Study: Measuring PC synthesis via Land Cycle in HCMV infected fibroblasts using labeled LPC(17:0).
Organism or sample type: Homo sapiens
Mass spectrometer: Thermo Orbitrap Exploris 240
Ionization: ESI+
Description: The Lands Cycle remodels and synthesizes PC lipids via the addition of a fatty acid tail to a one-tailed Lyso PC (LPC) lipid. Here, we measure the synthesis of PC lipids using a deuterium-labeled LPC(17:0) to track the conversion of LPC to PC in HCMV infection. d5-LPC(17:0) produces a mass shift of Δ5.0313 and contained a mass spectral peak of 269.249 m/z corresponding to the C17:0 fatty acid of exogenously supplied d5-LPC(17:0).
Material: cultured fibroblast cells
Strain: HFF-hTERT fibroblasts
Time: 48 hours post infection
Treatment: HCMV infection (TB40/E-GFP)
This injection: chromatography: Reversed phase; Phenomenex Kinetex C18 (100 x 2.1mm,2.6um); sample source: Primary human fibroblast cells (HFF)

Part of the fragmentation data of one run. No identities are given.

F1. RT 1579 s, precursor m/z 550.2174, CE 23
[202.089,1.00] [477.330,0.75] [242.927,0.56] [448.265,0.53]

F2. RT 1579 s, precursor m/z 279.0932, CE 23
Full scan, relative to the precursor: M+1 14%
[279.093,1.00] [78.049,0.05]

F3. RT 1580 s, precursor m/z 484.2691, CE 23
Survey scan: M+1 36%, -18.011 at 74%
[484.274,1.00] [228.967,0.28] [343.345,0.19] [172.023,0.17] [375.309,0.16] [432.398,0.15] [130.902,0.15]

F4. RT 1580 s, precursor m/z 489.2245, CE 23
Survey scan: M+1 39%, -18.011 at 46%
[489.225,1.00] [202.089,0.06] [233.931,0.03] [100.118,0.03] [373.827,0.03] [181.208,0.03] [57.049,0.03] [177.855,0.03] [117.990,0.03] [102.057,0.03]

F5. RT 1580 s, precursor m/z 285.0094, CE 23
[228.962,1.00] [217.177,0.67] [84.052,0.54] [252.773,0.51]

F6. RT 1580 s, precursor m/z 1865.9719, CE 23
[610.390,1.00]

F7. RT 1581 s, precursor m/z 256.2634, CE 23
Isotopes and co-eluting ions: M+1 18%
[256.263,1.00]

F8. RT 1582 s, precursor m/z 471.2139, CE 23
[471.214,1.00] [112.109,0.10] [341.825,0.10] [201.069,0.08] [265.921,0.08] [69.077,0.08] [76.953,0.08] [120.834,0.07]

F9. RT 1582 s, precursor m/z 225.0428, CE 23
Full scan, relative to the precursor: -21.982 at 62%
[202.078,1.00] [225.043,0.83] [132.119,0.13] [206.064,0.13] [56.903,0.13]

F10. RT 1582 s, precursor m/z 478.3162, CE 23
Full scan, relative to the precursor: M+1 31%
[202.078,1.00] [125.007,0.17] [142.009,0.17] [135.853,0.17] [323.026,0.17] [78.925,0.15] [305.074,0.15]

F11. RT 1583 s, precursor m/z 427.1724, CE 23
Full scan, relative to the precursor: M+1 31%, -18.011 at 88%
[427.172,1.00] [202.078,0.38] [95.058,0.08] [271.106,0.08] [89.956,0.07] [79.014,0.07]

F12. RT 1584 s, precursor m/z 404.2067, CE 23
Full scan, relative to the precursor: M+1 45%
[202.078,1.00] [228.971,0.28] [203.083,0.24] [228.959,0.17] [319.233,0.16] [390.661,0.14]
